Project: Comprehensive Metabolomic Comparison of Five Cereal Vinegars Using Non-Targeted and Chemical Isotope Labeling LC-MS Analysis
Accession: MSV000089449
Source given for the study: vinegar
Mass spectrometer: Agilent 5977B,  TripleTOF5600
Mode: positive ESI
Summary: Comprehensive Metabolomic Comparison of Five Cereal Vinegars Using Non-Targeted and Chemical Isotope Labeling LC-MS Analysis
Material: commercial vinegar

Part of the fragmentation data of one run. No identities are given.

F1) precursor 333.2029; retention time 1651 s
'333.199' '999' / '159.021' '51' / '98.983' '106' / '84.958' '75' / '81.069' '228' / '56.065' '31'

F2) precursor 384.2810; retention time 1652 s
'384.287' '999' / '127.888' '131' / '53.046' '34'

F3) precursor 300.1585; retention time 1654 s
'300.159' '77' / '254.152' '878' / '212.106' '260' / '208.031' '43' / '198.091' '999' / '186.092' '211' / '179.083' '64' / '170.098' '151' / '167.092' '100' / '165.076' '57' / '152.069' '44' / '143.087' '82' / '142.073' '46' / '141.069' '209' / '128.061' '182'

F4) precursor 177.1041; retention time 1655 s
'177.105' '148' / '149.031' '226' / '135.921' '130' / '131.926' '43' / '100.965' '75' / '94.896' '437' / '91.052' '165' / '90.907' '148' / '89.946' '422' / '77.037' '98' / '76.931' '65' / '72.939' '999' / '71.955' '63' / '71.929' '97' / '67.058' '61' / '65.045' '123' / '59.930' '144' / '57.937' '56' / '56.967' '176' / '55.936' '655'

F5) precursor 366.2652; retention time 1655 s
'366.268' '999' / '320.203' '115' / '91.061' '185' / '88.120' '242' / '60.083' '50'

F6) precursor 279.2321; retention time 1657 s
'201.047' '148' / '149.024' '999' / '121.028' '85' / '65.040' '52'

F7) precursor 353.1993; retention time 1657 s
'241.078' '866' / '223.063' '999' / '223.052' '500' / '181.054' '150' / '167.040' '288' / '153.017' '138'

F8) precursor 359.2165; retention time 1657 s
'323.206' '331' / '297.259' '79' / '279.235' '999' / '279.222' '461' / '261.228' '334' / '261.212' '775' / '243.210' '72' / '207.179' '132' / '147.121' '223' / '140.921' '109' / '133.098' '159' / '123.115' '204' / '121.099' '152' / '109.102' '144' / '107.088' '190' / '95.088' '493' / '93.082' '133' / '93.070' '44' / '91.060' '132' / '81.073' '471' / '79.057' '82' / '69.075' '153' / '67.056' '113' / '55.059' '51'

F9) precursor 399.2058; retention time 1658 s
'353.197' '999' / '335.194' '446' / '317.191' '41' / '305.186' '112' / '241.076' '81' / '241.060' '81' / '223.068' '69' / '223.061' '104' / '181.049' '94' / '180.045' '47' / '153.020' '43'

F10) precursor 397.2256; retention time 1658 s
'353.207' '999' / '353.188' '225' / '351.197' '55' / '351.167' '222' / '337.193' '54' / '335.196' '163' / '280.913' '50'

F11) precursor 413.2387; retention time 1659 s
'375.186' '269' / '372.086' '67' / '369.182' '104' / '369.168' '310' / '367.160' '999' / '353.197' '65' / '353.100' '261' / '349.136' '260' / '335.180' '191' / '301.136' '664' / '242.149' '216' / '95.086' '102'

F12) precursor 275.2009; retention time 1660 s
'257.265' '924' / '229.132' '698' / '202.073' '164' / '202.048' '999' / '202.037' '491' / '201.047' '416' / '192.940' '480' / '172.861' '303' / '171.029' '602' / '159.948' '437' / '153.062' '570' / '133.013' '399' / '91.052' '330' / '84.961' '329' / '77.037' '303' / '72.942' '925' / '56.969' '174'

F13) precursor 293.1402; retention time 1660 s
'221.153' '63' / '215.061' '188' / '201.045' '637' / '150.963' '105' / '149.030' '533' / '149.019' '999' / '132.910' '197' / '121.063' '188' / '121.030' '47' / '110.982' '45' / '110.972' '90' / '98.977' '66' / '94.980' '166' / '93.033' '164' / '91.056' '827' / '84.961' '157' / '81.073' '154' / '65.041' '160' / '65.037' '69'

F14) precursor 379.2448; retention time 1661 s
'379.240' '999' / '333.227' '63' / '295.184' '113' / '204.956' '50'

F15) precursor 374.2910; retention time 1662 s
'358.058' '255' / '358.041' '255' / '277.218' '149' / '269.998' '295' / '268.981' '294' / '267.009' '440' / '253.967' '215' / '252.977' '999' / '252.953' '71' / '251.955' '534' / '223.932' '67' / '207.015' '258' / '195.171' '125' / '128.898' '51' / '74.047' '270' / '73.049' '153' / '73.044' '96'

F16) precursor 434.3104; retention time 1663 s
'399.282' '999' / '399.265' '400' / '321.251' '157' / '321.237' '126' / '303.229' '208' / '297.241' '166' / '297.224' '51' / '279.230' '225' / '261.215' '514' / '159.119' '113' / '145.106' '46' / '129.075' '88' / '123.112' '128' / '121.108' '42' / '119.091' '42' / '109.099' '141' / '107.084' '60' / '95.083' '58' / '81.074' '87'

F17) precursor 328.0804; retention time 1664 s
'293.212' '614' / '268.906' '529' / '240.830' '111' / '234.034' '329' / '221.076' '427' / '216.030' '316' / '215.023' '316' / '153.062' '887' / '152.066' '354' / '98.984' '999' / '80.971' '65' / '73.030' '61'

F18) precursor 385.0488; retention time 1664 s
'281.047' '121' / '251.003' '57' / '174.992' '190' / '163.056' '46' / '157.895' '90' / '98.982' '999' / '84.959' '133' / '77.021' '95' / '59.052' '384'

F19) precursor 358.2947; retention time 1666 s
'341.116' '231' / '341.109' '154' / '341.086' '999' / '247.051' '169' / '182.069' '225' / '165.067' '103' / '152.059' '154' / '87.048' '189'

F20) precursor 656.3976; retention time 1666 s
'656.406' '999' / '639.408' '509' / '639.340' '39' / '269.155' '130' / '133.082' '228' / '89.064' '113'

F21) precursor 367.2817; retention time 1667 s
'367.282' '999' / '221.868' '444' / '203.845' '744' / '149.024' '455' / '111.087' '236' / '111.079' '981' / '95.087' '73' / '92.054' '71'

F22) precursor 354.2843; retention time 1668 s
'175.138' '145' / '167.999' '58' / '103.076' '999' / '101.099' '78' / '87.045' '48' / '59.051' '570' / '57.072' '112'

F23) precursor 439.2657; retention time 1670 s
'439.268' '999' / '379.254' '261' / '361.238' '44'

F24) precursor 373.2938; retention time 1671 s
'357.075' '452' / '357.048' '79' / '283.041' '262' / '268.999' '999' / '268.000' '170' / '267.008' '833' / '252.967' '725' / '250.984' '99' / '250.970' '297' / '248.981' '98' / '224.939' '187' / '208.036' '120' / '149.041' '51' / '81.074' '112' / '75.045' '72' / '73.049' '442'

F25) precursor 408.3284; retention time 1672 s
'373.271' '229' / '367.190' '682' / '355.287' '999' / '349.173' '850' / '331.148' '324' / '263.237' '834' / '249.092' '125' / '247.236' '62' / '223.064' '177' / '221.214' '265' / '207.033' '285' / '155.139' '197' / '149.020' '816' / '141.128' '47' / '130.161' '181' / '95.082' '386' / '83.084' '72' / '81.069' '142' / '72.083' '134' / '69.071' '132' / '67.053' '65' / '57.074' '134'

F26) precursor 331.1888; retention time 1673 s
'331.186' '243' / '313.204' '236' / '313.032' '473' / '295.040' '122' / '269.195' '175' / '208.122' '77' / '195.045' '224' / '182.077' '72' / '176.987' '107' / '139.056' '42' / '98.985' '999' / '84.958' '49'

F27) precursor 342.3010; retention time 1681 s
'342.305' '121' / '324.274' '355' / '306.280' '460' / '301.127' '342' / '301.083' '114' / '255.127' '525' / '240.877' '408' / '230.045' '398' / '229.041' '895' / '204.909' '188' / '185.001' '268' / '153.063' '366' / '152.062' '567' / '127.007' '999' / '111.078' '623' / '92.059' '252'

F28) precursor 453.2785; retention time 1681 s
'435.328' '131' / '393.267' '999' / '302.816' '110' / '195.091' '88'

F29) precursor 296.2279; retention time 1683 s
'281.065' '495' / '278.180' '403' / '268.088' '88' / '265.012' '175' / '254.986' '300' / '254.824' '171' / '220.068' '159' / '208.032' '135' / '207.040' '116' / '201.880' '286' / '200.041' '152' / '194.867' '300' / '192.885' '149' / '192.001' '242' / '191.003' '111' / '180.108' '108' / '172.865' '494' / '170.993' '105' / '166.015' '104' / '165.001' '138' / '164.826' '241' / '157.015' '135' / '153.072' '133' / '150.874' '99' / '149.022' '999' / '144.865' '161' / '143.862' '193' / '132.970' '124' / '127.962' '91' / '121.107' '118' / '101.056' '162' / '93.071' '207' / '84.961' '346' / '81.068' '97' / '59.052' '103' / '56.966' '122'

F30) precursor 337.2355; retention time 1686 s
'337.232' '999' / '149.126' '70' / '123.113' '32' / '121.104' '63' / '105.071' '29' / '93.066' '101' / '81.072' '129' / '79.053' '184' / '71.052' '75'

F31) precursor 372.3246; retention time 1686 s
'356.070' '498' / '327.077' '55' / '282.054' '259' / '281.050' '107' / '269.978' '88' / '269.266' '493' / '268.263' '122' / '267.999' '999' / '266.997' '484' / '266.032' '104' / '265.023' '46' / '251.968' '472' / '250.964' '365' / '249.988' '182' / '223.942' '46' / '207.033' '40' / '179.967' '85' / '149.044' '46' / '148.064' '66' / '134.015' '40' / '133.010' '73' / '130.057' '58' / '111.040' '40' / '74.050' '144' / '73.048' '407'

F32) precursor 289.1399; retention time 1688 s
'289.137' '999' / '201.886' '268' / '169.866' '50' / '162.896' '98' / '161.097' '97' / '161.003' '49' / '160.987' '97' / '144.904' '23' / '139.980' '68' / '127.881' '22' / '84.960' '422' / '57.071' '58'

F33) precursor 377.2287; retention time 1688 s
'377.224' '999' / '149.024' '132' / '135.069' '126' / '84.961' '25' / '81.076' '97' / '67.057' '100'

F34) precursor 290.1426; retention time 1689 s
'290.139' '999' / '242.257' '137' / '242.243' '411' / '220.213' '174' / '157.100' '221' / '115.049' '63' / '88.078' '110' / '84.962' '108' / '74.066' '50' / '69.033' '146' / '57.077' '44' / '56.052' '439' / '55.937' '175'

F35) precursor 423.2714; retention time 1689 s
'363.256' '333' / '363.241' '999' / '295.191' '901' / '261.035' '565' / '149.024' '427'

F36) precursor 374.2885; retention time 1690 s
'374.286' '139' / '358.068' '999' / '284.049' '60' / '283.052' '181' / '270.005' '209' / '269.988' '459' / '269.004' '293' / '268.984' '59' / '268.019' '272' / '267.996' '293' / '253.964' '285' / '253.952' '114' / '252.968' '145' / '251.977' '605' / '250.984' '227' / '249.981' '226' / '174.987' '47' / '148.058' '131' / '120.078' '157' / '98.984' '142' / '74.045' '62' / '73.048' '421' / '72.048' '141'

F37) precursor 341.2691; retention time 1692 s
'323.171' '123' / '247.056' '83' / '229.045' '236' / '228.086' '52' / '227.085' '155' / '215.028' '540' / '210.994' '398' / '182.071' '139' / '181.062' '286' / '166.072' '265' / '165.067' '999' / '153.070' '85' / '152.074' '127' / '152.060' '638' / '136.910' '40' / '91.053' '363' / '77.041' '140'

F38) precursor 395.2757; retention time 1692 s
'395.273' '999' / '249.061' '176' / '193.012' '233' / '98.974' '19' / '69.072' '62'

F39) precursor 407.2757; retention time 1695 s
'375.102' '999' / '371.172' '745' / '351.166' '242' / '347.876' '241' / '347.264' '961' / '282.055' '650' / '217.061' '190' / '208.021' '558' / '207.034' '557' / '201.049' '549' / '182.923' '872' / '149.028' '157' / '144.884' '310' / '137.134' '302' / '128.891' '585' / '84.968' '356' / '84.957' '356' / '55.939' '193'

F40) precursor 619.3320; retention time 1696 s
'619.325' '472' / '601.322' '63' / '445.238' '121' / '362.192' '372' / '276.166' '42' / '273.107' '42' / '258.145' '999' / '187.101' '87' / '134.098' '48'
